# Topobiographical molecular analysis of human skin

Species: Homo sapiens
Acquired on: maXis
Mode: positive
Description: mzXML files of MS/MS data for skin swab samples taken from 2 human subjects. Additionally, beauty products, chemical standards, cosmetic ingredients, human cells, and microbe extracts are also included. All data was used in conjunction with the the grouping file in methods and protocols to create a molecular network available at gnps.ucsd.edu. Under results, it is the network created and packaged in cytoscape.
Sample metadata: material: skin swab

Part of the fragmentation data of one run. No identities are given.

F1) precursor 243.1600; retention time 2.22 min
Small (0-5%): m/z 86.1156; 123.0788; 147.1176; 214.0001
Medium (5-25%): m/z 102.0798; 111.0769; 129.0649; 130.9738; 153.0887; 159.0484; 160.0705; 169.1300; 177.1266; 179.0821; 198.1302; 199.1341; 204.0523; 216.0759; 241.1032; 241.1464
Large (25-100%): m/z 132.1026; 197.1276

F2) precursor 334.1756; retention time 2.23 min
Medium (5-25%): m/z 92.0598; 105.0319; 115.0524; 129.1021; 130.0811; 140.9972; 144.0805; 148.8785; 150.0648; 157.1282; 159.0903; 162.0183; 167.0712; 181.1125; 185.0770; 205.1002; 211.0351; 237.0863; 261.1168; 289.0961
Large (25-100%): m/z 149.0591; 188.0687

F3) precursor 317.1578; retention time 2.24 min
Medium (5-25%): m/z 105.0331; 139.0379; 150.0611; 167.0690; 178.0629; 182.0567; 185.0812; 195.0631; 198.0842; 210.0856; 219.1020; 223.0966; 228.0934; 235.0965
Large (25-100%): m/z 149.0597; 194.0576; 197.0806; 209.0803; 227.0904; 251.0903; 263.0912; 281.1015

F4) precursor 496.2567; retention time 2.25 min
Medium (5-25%): m/z 115.0405; 125.0578; 133.0491; 154.0640; 170.0576; 186.0829; 194.0531; 197.0847; 228.0966; 251.0867; 284.0576; 299.1111; 300.1229; 317.1267; 330.1302; 347.1290; 410.9937
Large (25-100%): m/z 153.0541; 185.0811; 209.0806; 227.0891; 281.1030

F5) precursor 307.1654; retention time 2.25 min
Small (0-5%): m/z 111.0798; 136.0807; 148.0741; 179.0023; 180.0514; 186.0954; 202.0663; 213.9797; 267.0513; 271.1125; 277.0015; 289.1177
Medium (5-25%): m/z 116.0152; 129.0910; 144.0132; 163.0228; 164.0153; 185.0800; 204.1058; 214.0893
Large (25-100%): m/z 162.0217; 179.0483

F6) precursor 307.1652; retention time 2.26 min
Small (0-5%): m/z 99.9159; 121.0661; 149.0922; 185.0806; 186.0990; 259.0594
Medium (5-25%): m/z 111.0820; 129.0901; 144.0099; 163.0262; 164.0147; 165.0883; 166.0915; 180.0497; 181.0476; 204.1044; 205.1017; 214.0856; 290.1078; 305.1739
Large (25-100%): m/z 162.0215; 179.0483

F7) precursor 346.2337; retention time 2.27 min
Small (0-5%): m/z 105.0344; 185.0807; 195.1222; 222.1389; 249.0930; 253.0883; 309.1898; 329.2015
Medium (5-25%): m/z 134.0870; 163.0756; 164.0798; 178.1164; 187.1047; 211.0743; 215.0994; 221.1375; 239.1483; 283.1738
Large (25-100%): m/z 133.0846; 177.1114; 327.2006; 328.2044

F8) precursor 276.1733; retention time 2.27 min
Medium (5-25%): m/z 102.0525; 103.0563; 111.0787; 112.0854; 119.0359; 129.0672; 131.0506; 136.0622; 149.0608; 151.0771; 157.0189; 178.0539; 194.1196; 212.1264; 232.0942; 240.1255; 257.1504; 259.1336; 260.1342
Large (25-100%): m/z 130.0490; 148.0602; 258.1326

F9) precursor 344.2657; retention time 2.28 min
Small (0-5%): m/z 117.0744; 121.0312; 132.1026; 134.0917; 164.0784; 178.1175; 181.0885; 184.1379; 215.1000; 238.0690; 243.1172; 265.1671; 329.2123
Medium (5-25%): m/z 105.0332; 177.1121; 221.1381; 239.1494; 283.1754; 328.2047
Large (25-100%): m/z 133.0860; 163.0756; 327.2012

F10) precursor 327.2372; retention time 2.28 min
Medium (5-25%): m/z 126.1008; 127.0402; 134.0882; 136.0749; 136.9659; 153.0975; 155.9893; 166.0851; 182.0852; 205.1302; 221.1387; 227.1625; 229.1577; 239.1478; 283.1749; 286.1728; 291.1789; 313.0150; 325.1480
Large (25-100%): m/z 133.0861; 177.1115; 285.2768

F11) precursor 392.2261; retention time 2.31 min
Medium (5-25%): m/z 110.0693; 111.0763; 128.1092; 149.0240; 150.0611; 163.1210; 185.1716; 189.0562; 211.1391; 215.1378; 224.1139; 233.0797; 243.1344; 261.0903; 266.1204; 267.1068; 276.0956; 318.0580; 367.6657
Large (25-100%): m/z 156.0764; 239.1375; 240.1453

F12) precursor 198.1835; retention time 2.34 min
Medium (5-25%): m/z 98.0975; 100.1123; 114.1003; 129.1150; 139.0727; 142.1344; 150.1006; 159.1571; 167.1267; 172.1641; 173.1040; 177.0235; 180.0360; 185.1584; 186.8099; 187.1557; 192.1268; 192.8191; 193.1597
Large (25-100%): m/z 101.0956; 125.1067; 184.1550

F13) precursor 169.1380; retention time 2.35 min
Medium (5-25%): m/z 94.0602; 107.0524; 108.0772; 109.0653; 110.0625; 110.0976; 111.1159; 112.0800; 123.0795; 124.1085; 125.0970; 126.0450; 127.0963; 134.0965; 134.1166; 147.0695; 153.0483; 153.1076; 154.0288; 154.0585; 160.0354
Large (25-100%): m/z 152.1077

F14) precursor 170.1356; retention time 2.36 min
Small (0-5%): m/z 107.0850; 109.0653; 123.0777; 124.1113; 127.0977; 130.0083; 134.0963; 135.0782; 168.0684
Medium (5-25%): m/z 153.1093
Large (25-100%): m/z 152.1066

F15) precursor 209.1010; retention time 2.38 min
Large (25-100%): m/z 105.0324; 109.1028; 120.0924; 123.0794; 124.9913; 133.1053; 135.1200; 149.0592; 149.0972; 153.0483; 165.1231; 173.0935; 179.1114; 189.1259; 191.1057; 191.1450; 193.0464; 199.0508; 201.0333; 201.1799; 207.0935; 207.1384

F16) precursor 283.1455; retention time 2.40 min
Medium (5-25%): m/z 103.0746; 105.0357; 105.0744; 109.0674; 118.0424; 123.0452; 133.0692; 149.0654; 193.0885; 218.0650; 224.1282; 237.1160; 243.0290; 250.7779; 252.1241; 280.9934
Large (25-100%): m/z 211.0959; 247.1286; 259.0223; 265.1424; 281.1352; 283.1495

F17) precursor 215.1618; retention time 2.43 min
Medium (5-25%): m/z 93.0703; 105.0347; 111.0447; 111.0782; 130.0608; 139.0844; 146.0670; 163.1516; 175.1108; 179.1169; 182.0382; 184.1649; 193.0685; 201.0728; 213.0879; 213.1123
Large (25-100%): m/z 109.1027; 137.0974; 154.1222; 155.1050; 195.1489; 200.1323

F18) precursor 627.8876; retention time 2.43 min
Large (25-100%): m/z 110.0715; 120.0816; 129.0650; 221.0746; 265.1443; 281.0966; 283.1504; 352.1616; 363.1584; 365.1302; 383.2170; 390.2248; 408.2362; 411.7111; 425.2467; 447.7460; 456.2759; 461.2417; 480.2257; 514.2594; 595.2859; 596.3069

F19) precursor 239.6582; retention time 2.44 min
Medium (5-25%): m/z 116.0181; 118.0121; 159.1187; 175.8219; 176.9759; 194.9155; 201.0383; 204.0524; 218.1208
Large (25-100%): m/z 105.0339; 125.1025; 144.0095; 162.0216; 163.0297; 163.0748; 164.0187; 164.0743; 188.1202; 216.1286; 223.0977; 231.1194; 237.1101

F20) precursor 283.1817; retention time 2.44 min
Medium (5-25%): m/z 92.0560; 99.0454; 105.0295; 105.0711; 110.1101; 123.8979; 135.0830; 142.1327; 142.9730; 149.0969; 167.0737; 173.0621; 175.1161; 175.8272; 187.1529; 248.1338; 262.0859; 265.1774; 266.1465
Large (25-100%): m/z 123.1114; 265.1433; 281.1362

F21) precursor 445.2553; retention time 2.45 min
Small (0-5%): m/z 111.0436; 119.0847; 147.0802; 159.0795; 187.1107; 193.0844; 217.1217; 248.1350; 267.1464; 283.1521
Medium (5-25%): m/z 247.1324; 266.1470
Large (25-100%): m/z 265.1435

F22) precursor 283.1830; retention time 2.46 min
Medium (5-25%): m/z 101.0691; 121.0399; 128.0650; 137.0977; 164.0568; 183.1033; 187.0686; 191.1076; 217.1234; 221.1202; 229.1174; 230.1297; 242.0764; 245.0834; 251.1234; 268.0792
Large (25-100%): m/z 227.0753; 247.1308; 251.0836; 260.0894; 265.1396; 281.1351

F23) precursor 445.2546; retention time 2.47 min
Small (0-5%): m/z 111.0432; 145.0494; 147.0806; 158.1070; 159.0798; 163.0734; 173.1327; 175.0729; 193.0862; 199.1126; 217.1242; 229.1206; 235.1315; 283.1604
Medium (5-25%): m/z 247.1312; 248.1336; 266.1467
Large (25-100%): m/z 265.1433

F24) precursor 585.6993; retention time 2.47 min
Large (25-100%): m/z 110.0725; 129.1019; 187.1126; 244.1245; 253.0925; 265.1460; 271.1167; 314.1848; 337.1036; 338.1023; 343.1988; 356.2260; 365.1975; 458.2269; 475.7473; 477.9007; 480.2222; 481.2290; 481.7416; 504.7672; 579.9606; 583.3130

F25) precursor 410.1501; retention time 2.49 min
Medium (5-25%): m/z 130.0506; 145.0607; 184.0715; 229.1192; 231.0747; 235.0213; 253.0846; 261.0974; 261.8349; 264.0345; 295.1959; 304.1095; 317.0622; 339.1756; 343.1195; 392.0953; 393.0746; 393.2745
Large (25-100%): m/z 177.0325; 232.0637; 234.0754; 307.0781

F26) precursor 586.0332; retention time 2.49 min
Large (25-100%): m/z 106.0516; 129.1029; 144.0639; 199.0761; 207.0997; 275.0791; 294.2232; 299.2027; 337.1024; 350.1376; 365.1337; 367.0954; 414.2611; 445.7326; 474.7895; 503.1610; 504.0132; 514.2323; 576.9606; 579.6141; 583.1982; 583.3152

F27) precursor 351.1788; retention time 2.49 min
Large (25-100%): m/z 115.0077; 123.0562; 132.9976; 134.0889; 145.0532; 149.0969; 164.0594; 164.0773; 184.0759; 207.1083; 209.0786; 216.0380; 250.1800; 255.0876; 267.1603; 271.0840; 271.1298; 275.1088; 279.1301; 319.0624; 334.7305; 349.1953

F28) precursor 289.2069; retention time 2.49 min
Medium (5-25%): m/z 95.0873; 101.0707; 125.0669; 126.1006; 133.0651; 142.1205; 142.1493; 145.0631; 193.0630; 195.0710; 206.0681; 226.1836; 254.1365; 254.2848; 255.1485; 257.1079; 272.1679
Large (25-100%): m/z 125.0962; 129.0656; 130.0505; 147.0753; 271.1642

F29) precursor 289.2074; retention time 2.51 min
Small (0-5%): m/z 102.0738; 146.0946; 210.0976; 221.2030; 246.1491
Medium (5-25%): m/z 101.0703; 126.0969; 142.1212; 144.1045; 148.0809; 173.0540; 225.1577; 250.0747; 253.1560; 272.1669; 273.1896
Large (25-100%): m/z 125.0955; 129.0656; 130.0501; 147.0761; 254.1383; 271.1647

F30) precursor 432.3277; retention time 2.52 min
Small (0-5%): m/z 131.0698; 222.1414; 265.1652; 283.1721; 417.2594
Medium (5-25%): m/z 177.1116; 221.1394; 309.1894; 327.2000; 371.2259; 416.2563
Large (25-100%): m/z 133.0858; 415.2539

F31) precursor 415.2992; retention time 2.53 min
Small (0-5%): m/z 149.0678; 260.1005; 283.1695; 309.1904; 310.1919; 334.0905; 371.1584; 397.2523; 399.3563; 412.4986
Medium (5-25%): m/z 134.0918; 135.0934; 175.0948; 178.1118; 221.1378; 222.1421; 265.1656; 327.2032; 371.2245; 372.2342
Large (25-100%): m/z 133.0860; 177.1117

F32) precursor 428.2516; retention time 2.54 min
Medium (5-25%): m/z 115.0567; 124.9999; 130.0517; 133.0875; 136.0762; 153.0852; 171.0982; 210.2590; 225.1096; 233.1192; 245.1364; 334.1451; 342.1406; 393.2414; 393.7344; 410.1907; 410.3734
Large (25-100%): m/z 104.1052; 177.1104; 184.0713; 226.1034; 415.2544

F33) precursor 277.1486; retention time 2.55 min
Medium (5-25%): m/z 102.0457; 103.0545; 106.0385; 119.9291; 121.0821; 133.1008; 167.0884; 167.1347; 178.0582; 185.0499; 195.1349; 207.0625; 209.0700; 241.1465; 247.0496; 257.2549; 260.1922; 262.1072; 275.1441
Large (25-100%): m/z 120.0811; 166.0838; 231.1116

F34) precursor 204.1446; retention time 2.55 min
Small (0-5%): m/z 93.0717; 117.0594; 124.0479; 125.0959; 139.0750; 143.1091; 143.9637; 154.8219; 160.0354; 167.1090; 175.0346; 183.0119; 185.1483; 194.9710
Medium (5-25%): m/z 100.1159; 132.1007; 159.1177; 170.0803; 180.0493; 186.1084
Large (25-100%): m/z 158.1168

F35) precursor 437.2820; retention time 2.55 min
Large (25-100%): m/z 105.0357; 127.9944; 136.0599; 150.0793; 173.1319; 190.1321; 237.0730; 245.0741; 251.1281; 265.1228; 277.0645; 287.0917; 289.0928; 291.1552; 317.8809; 331.9971; 337.0714; 348.1390; 355.0890; 370.9862; 378.9864; 389.1047

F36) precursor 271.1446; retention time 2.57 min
Large (25-100%): m/z 97.9975; 111.0426; 111.1180; 138.0547; 141.0690; 163.1516; 166.0749; 168.0587; 169.0654; 177.0817; 183.0856; 193.1376; 201.1856; 209.1132; 215.1364; 216.1140; 217.1236; 218.0738; 230.1448; 238.1181; 256.1626; 257.1430

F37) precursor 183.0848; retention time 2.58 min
Medium (5-25%): m/z 91.0535; 97.0270; 98.0979; 107.0071; 119.0858; 121.0968; 123.1158; 124.0472; 125.0252; 125.0583; 127.0395; 141.9621; 153.0515; 154.0644; 156.0713; 170.0571; 181.0843
Large (25-100%): m/z 95.0497; 123.0440; 140.0454; 155.0701; 181.0515

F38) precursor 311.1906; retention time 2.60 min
Large (25-100%): m/z 123.1167; 143.0538; 148.1322; 149.0592; 151.0415; 169.0579; 177.0313; 190.1238; 194.0488; 202.1086; 211.0692; 227.9631; 234.0889; 251.1225; 257.1939; 284.1849; 292.1668; 294.1265; 295.1333; 295.1889; 309.1301; 309.1669

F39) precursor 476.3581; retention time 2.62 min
Small (0-5%): m/z 134.0890; 175.0966; 178.1116; 239.1302; 309.1862; 327.1990; 415.2533; 461.2894
Medium (5-25%): m/z 133.0858; 177.1118; 221.1374; 265.1632; 371.2278
Large (25-100%): m/z 459.2792; 460.2833

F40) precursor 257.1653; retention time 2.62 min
Medium (5-25%): m/z 106.0898; 122.0722; 123.0781; 128.1097; 133.0456; 148.0620; 184.1532; 196.0439; 203.0311; 209.0985; 223.1315; 223.1973
Large (25-100%): m/z 100.0450; 111.0810; 129.0662; 130.0476; 147.0779; 159.0045; 201.1084; 209.1474; 223.0963; 240.1220

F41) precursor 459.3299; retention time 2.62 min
Medium (5-25%): m/z 131.0686; 134.0853; 144.9911; 178.1165; 195.0430; 219.1228; 223.1735; 239.1458; 261.0984; 265.1646; 272.1617; 285.1341; 289.0789; 309.1891; 327.2037; 353.2167; 358.0461; 371.2287; 415.2574
Large (25-100%): m/z 133.0853; 177.1121; 221.1385

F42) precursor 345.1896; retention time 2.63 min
Medium (5-25%): m/z 109.1067; 111.0801; 124.0063; 128.1082; 155.0742; 181.0465; 186.1694; 192.1026; 200.0589; 202.0785; 204.1061; 209.0858; 213.1586; 242.1857; 295.0931; 309.1285; 331.2834
Large (25-100%): m/z 105.0333; 163.0749; 164.0774; 185.1624; 214.1571

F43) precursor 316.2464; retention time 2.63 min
Medium (5-25%): m/z 106.0371; 129.0661; 130.0487; 132.0791; 142.0638; 147.0759; 150.0612; 155.1056; 159.0928; 173.1195; 185.1250; 205.0977; 239.1159; 251.1164; 257.1370; 258.1352; 284.1412; 297.1792; 298.1735; 301.1532
Large (25-100%): m/z 105.0342; 149.0595

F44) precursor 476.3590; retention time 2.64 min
Small (0-5%): m/z 120.0783; 163.0778; 175.0905; 178.1121; 222.1470; 239.1549; 267.1556; 268.1551; 353.2170; 391.1103
Medium (5-25%): m/z 133.0851; 177.1108; 221.1379; 265.1662; 283.1767; 309.1908; 327.1933; 371.2274; 415.2505; 460.2823; 461.2871
Large (25-100%): m/z 459.2791

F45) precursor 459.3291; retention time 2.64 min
Medium (5-25%): m/z 124.0085; 131.0739; 137.0588; 175.0712; 221.1391; 261.1214; 265.1694; 274.1003; 290.1007; 293.0713; 299.1611; 309.1923; 315.1181; 316.0965; 328.0922; 371.2256; 371.6945; 385.1065; 391.1367; 415.2508
Large (25-100%): m/z 133.0857; 177.1104

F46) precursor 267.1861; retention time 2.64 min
Small (0-5%): m/z 128.0623; 132.0578; 141.0692; 144.0554; 157.0640; 159.0794; 171.0440; 172.0545; 205.0828; 219.0995; 221.1169; 237.1086
Medium (5-25%): m/z 115.0531; 116.0605; 129.0710; 155.0582; 187.0760; 204.0764; 231.0983; 250.1154; 265.1399
Large (25-100%): m/z 249.1110

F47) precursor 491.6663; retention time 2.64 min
Large (25-100%): m/z 120.0797; 163.0791; 211.0761; 223.1230; 225.0912; 239.1282; 241.1317; 249.1115; 251.1287; 265.1408; 267.1538; 271.1917; 280.1295; 297.1489; 315.1609; 317.0905; 406.7160; 437.2108; 442.1573; 473.0534; 482.8461; 488.9334

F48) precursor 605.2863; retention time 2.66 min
Large (25-100%): m/z 102.0556; 163.0296; 246.1408; 249.1105; 250.1191; 261.0920; 265.1410; 267.1238; 293.1444; 297.1460; 337.2265; 365.1343; 367.1383; 410.7356; 432.1580; 444.1978; 519.1697; 533.1079; 598.2565; 602.2036; 602.7170; 603.2056

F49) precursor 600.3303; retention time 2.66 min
Small (0-5%): m/z 157.0639; 189.0880; 193.0887; 216.0782; 219.1001; 241.0855; 269.1274; 283.1489
Medium (5-25%): m/z 129.0986; 131.0827; 145.0606; 187.0757; 188.0766; 204.0816; 231.1029; 250.1164; 251.1261; 268.1255; 365.1387; 600.3308
Large (25-100%): m/z 249.1114; 267.1230

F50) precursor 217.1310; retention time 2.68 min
Small (0-5%): m/z 112.0468; 127.0755; 156.0747; 175.0875; 189.0884; 200.1019; 201.0958
Medium (5-25%): m/z 101.0590; 129.0547; 174.0834; 199.0957
Large (25-100%): m/z 111.0437; 155.0701; 173.0811

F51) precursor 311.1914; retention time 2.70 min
Large (25-100%): m/z 120.0815; 130.0533; 135.0414; 139.1111; 151.0367; 152.0316; 167.1071; 169.0539; 181.0858; 184.1537; 197.0531; 205.1658; 209.1494; 227.1685; 239.1366; 251.1714; 292.7097; 293.1431; 294.1352; 300.7269; 309.1276; 309.1623

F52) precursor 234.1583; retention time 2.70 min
Small (0-5%): m/z 103.0725; 110.9734; 117.0787; 130.0540; 142.0687; 157.0464; 167.9762; 188.0379; 191.0214; 201.0840; 205.1188; 232.1071
Medium (5-25%): m/z 111.0443; 111.0796; 113.0587; 155.0685; 173.0786; 174.0817; 199.0971; 218.1101; 219.1019
Large (25-100%): m/z 217.1071

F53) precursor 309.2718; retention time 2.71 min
Medium (5-25%): m/z 98.0956; 168.1359; 192.1246; 201.1836; 210.1538; 273.1488; 275.0514; 292.2175; 306.9311; 307.1469
Large (25-100%): m/z 125.1074; 126.1097; 142.1328; 165.1137; 167.1288; 184.1552; 205.1637; 209.1516; 226.1759; 251.1730; 300.7254; 301.2253

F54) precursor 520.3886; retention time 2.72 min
Small (0-5%): m/z 134.0870; 183.1140; 219.0992; 222.1411; 280.1371; 283.1733; 327.1996; 371.2281; 397.2484; 459.2791; 485.2922
Medium (5-25%): m/z 133.0858; 177.1127; 221.1396; 265.1654; 279.1327; 309.1902; 353.2172; 415.2553; 505.3097
Large (25-100%): m/z 503.3061; 504.3085

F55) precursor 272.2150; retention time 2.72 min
Medium (5-25%): m/z 93.0716; 106.0753; 123.0826; 123.1179; 125.0624; 127.0782; 137.0689; 155.0494; 156.0984; 185.0156; 188.1015; 189.0451; 197.0167; 198.1401; 209.1503; 214.1116; 250.0886; 251.1209
Large (25-100%): m/z 129.0875; 213.1116; 239.1261; 249.1225

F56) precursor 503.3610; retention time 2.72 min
Medium (5-25%): m/z 131.0697; 178.1153; 222.0630; 222.1418; 225.0129; 263.1599; 265.1669; 309.1931; 309.2343; 310.1942; 327.2028; 330.0109; 351.0829; 353.2156; 415.2548; 442.2757; 459.2824
Large (25-100%): m/z 133.0859; 134.0919; 177.1123; 221.1377; 283.1798

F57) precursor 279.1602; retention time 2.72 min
Medium (5-25%): m/z 131.0446; 133.0227; 135.0482; 145.0702; 151.0463; 151.1088; 152.1174; 153.1097; 163.1159; 170.0579; 180.0998; 184.1539; 185.1509; 203.0566; 209.1491; 261.1160; 262.1059; 266.0596; 270.1091; 277.1150
Large (25-100%): m/z 152.0296; 169.0578

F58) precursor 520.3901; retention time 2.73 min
Medium (5-25%): m/z 125.0957; 133.0842; 152.0293; 169.0575; 181.0509; 221.1340; 263.1245; 264.1573; 265.1032; 267.1158; 267.1571; 281.1331; 289.0824; 327.2050; 353.2215; 415.2591; 505.3146; 509.7646
Large (25-100%): m/z 177.1124; 279.1321; 503.3058; 504.3063

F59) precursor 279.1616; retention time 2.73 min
Small (0-5%): m/z 124.0113; 124.0340; 133.0729; 136.9518; 139.0314; 142.0188; 149.0215; 153.0338; 154.0237; 157.0985; 215.0950; 218.1112; 222.0449; 234.1462; 261.1177
Medium (5-25%): m/z 111.0806; 151.0473; 152.0311; 170.0576; 217.1321; 262.1051
Large (25-100%): m/z 169.0582

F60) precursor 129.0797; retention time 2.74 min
Large (25-100%): m/z 95.0810; 102.0581; 111.0791; 111.9662; 127.0737

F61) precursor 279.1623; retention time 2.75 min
Small (0-5%): m/z 111.0809; 124.0374; 261.1189; 263.1111; 270.1126
Medium (5-25%): m/z 151.0464; 152.0316; 170.0616; 262.1048
Large (25-100%): m/z 169.0579

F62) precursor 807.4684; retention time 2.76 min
Small (0-5%): m/z 97.9899; 142.0172; 184.0637; 209.0573; 210.0800; 227.0688; 228.0919; 233.0943; 270.1122; 337.1422; 379.1870; 397.1750; 554.2485; 555.2396
Medium (5-25%): m/z 202.0757; 252.0883; 287.1278; 553.2399
Large (25-100%): m/z 251.1071; 269.1170; 551.2375; 552.2405

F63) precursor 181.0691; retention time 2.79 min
Medium (5-25%): m/z 96.9962; 97.0658; 106.0282; 108.0188; 110.0391; 122.0635; 123.0072; 123.0457; 123.0760; 126.0583; 133.0993; 138.0316; 140.9617; 141.9513; 150.0646; 154.0555; 156.0562; 160.0741; 171.0661; 179.1042
Large (25-100%): m/z 125.0558; 153.0542
